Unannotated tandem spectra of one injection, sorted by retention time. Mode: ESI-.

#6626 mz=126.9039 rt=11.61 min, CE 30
Very strong (over 50%): 126.9056. Strong (15 to 50%): 123.4176.

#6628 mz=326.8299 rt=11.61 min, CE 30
Very strong (over 50%): 102.9481.

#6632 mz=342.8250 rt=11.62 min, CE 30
Very strong (over 50%): 152.8934.

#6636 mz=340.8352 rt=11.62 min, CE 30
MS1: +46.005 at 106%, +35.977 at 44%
Very strong (over 50%): 138.0601.

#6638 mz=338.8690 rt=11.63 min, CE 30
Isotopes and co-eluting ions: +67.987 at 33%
Very strong (over 50%): 130.8892.

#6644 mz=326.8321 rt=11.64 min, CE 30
Very strong (over 50%): 102.9481, 146.9379.

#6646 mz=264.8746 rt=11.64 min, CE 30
Very strong (over 50%): 152.8944.

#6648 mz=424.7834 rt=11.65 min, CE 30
Very strong (over 50%): 206.8513.

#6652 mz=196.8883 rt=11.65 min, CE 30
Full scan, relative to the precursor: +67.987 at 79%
Very strong (over 50%): 152.8941.

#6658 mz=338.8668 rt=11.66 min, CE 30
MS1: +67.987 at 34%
Very strong (over 50%): 102.9476, 130.8887.

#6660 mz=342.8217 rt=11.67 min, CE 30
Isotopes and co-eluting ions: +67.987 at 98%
Very strong (over 50%): 152.8947, 208.8430.

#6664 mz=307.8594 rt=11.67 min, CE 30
Very strong (over 50%): 173.8710.

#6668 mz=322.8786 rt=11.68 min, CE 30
Very strong (over 50%): 102.9489. Strong (15 to 50%): 146.9375.

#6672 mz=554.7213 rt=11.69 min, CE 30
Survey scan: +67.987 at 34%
Very strong (over 50%): 334.7869.

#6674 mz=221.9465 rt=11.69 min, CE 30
Very strong (over 50%): 101.9392.

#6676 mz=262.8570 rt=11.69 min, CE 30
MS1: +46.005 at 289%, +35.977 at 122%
Very strong (over 50%): 104.9279.

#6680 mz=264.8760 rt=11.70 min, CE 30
Very strong (over 50%): 152.8978.

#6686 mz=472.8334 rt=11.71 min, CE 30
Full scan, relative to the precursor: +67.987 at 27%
Very strong (over 50%): 146.9397.

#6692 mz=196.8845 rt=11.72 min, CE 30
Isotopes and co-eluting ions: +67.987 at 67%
Very strong (over 50%): 152.8943.

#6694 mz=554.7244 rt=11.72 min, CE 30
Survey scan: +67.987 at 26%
Very strong (over 50%): 202.7762, 334.7864, 364.7981. Strong (15 to 50%): 166.2120.

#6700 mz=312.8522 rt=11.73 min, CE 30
Very strong (over 50%): 122.9294, 136.9088.

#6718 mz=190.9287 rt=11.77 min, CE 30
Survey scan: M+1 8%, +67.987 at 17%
Very strong (over 50%): 102.9479. Strong (15 to 50%): 100.9340.

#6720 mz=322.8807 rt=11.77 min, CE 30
Very strong (over 50%): 102.9484.

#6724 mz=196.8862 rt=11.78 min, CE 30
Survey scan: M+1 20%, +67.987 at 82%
Very strong (over 50%): 152.8963.

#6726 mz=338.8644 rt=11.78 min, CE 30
Very strong (over 50%): 102.9484, 130.8873, 174.8782.

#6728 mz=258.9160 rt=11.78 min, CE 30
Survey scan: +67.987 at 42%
Very strong (over 50%): 102.9480.

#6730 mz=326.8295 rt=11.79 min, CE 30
Very strong (over 50%): 136.9090.

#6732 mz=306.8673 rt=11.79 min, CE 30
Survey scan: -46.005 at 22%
Very strong (over 50%): 128.8936.

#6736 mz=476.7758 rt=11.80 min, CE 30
Very strong (over 50%): 308.8080. Strong (15 to 50%): 108.8740.

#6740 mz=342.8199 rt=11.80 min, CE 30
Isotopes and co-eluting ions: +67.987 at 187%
Very strong (over 50%): 152.8940.

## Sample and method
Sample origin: Ipomoea batatas
Mass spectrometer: Shimadzu LCMS-9030
Preparation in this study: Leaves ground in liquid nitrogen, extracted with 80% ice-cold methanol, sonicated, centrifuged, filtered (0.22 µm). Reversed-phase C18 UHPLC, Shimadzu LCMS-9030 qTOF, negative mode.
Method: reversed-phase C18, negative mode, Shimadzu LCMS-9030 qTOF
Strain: Blesbok
Material: leaves
Extract: 80% methanol
Run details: chromatography: Reversed phase; Shim pack Velox C18 (100 x 2.1 mm, 2.7 um)
Data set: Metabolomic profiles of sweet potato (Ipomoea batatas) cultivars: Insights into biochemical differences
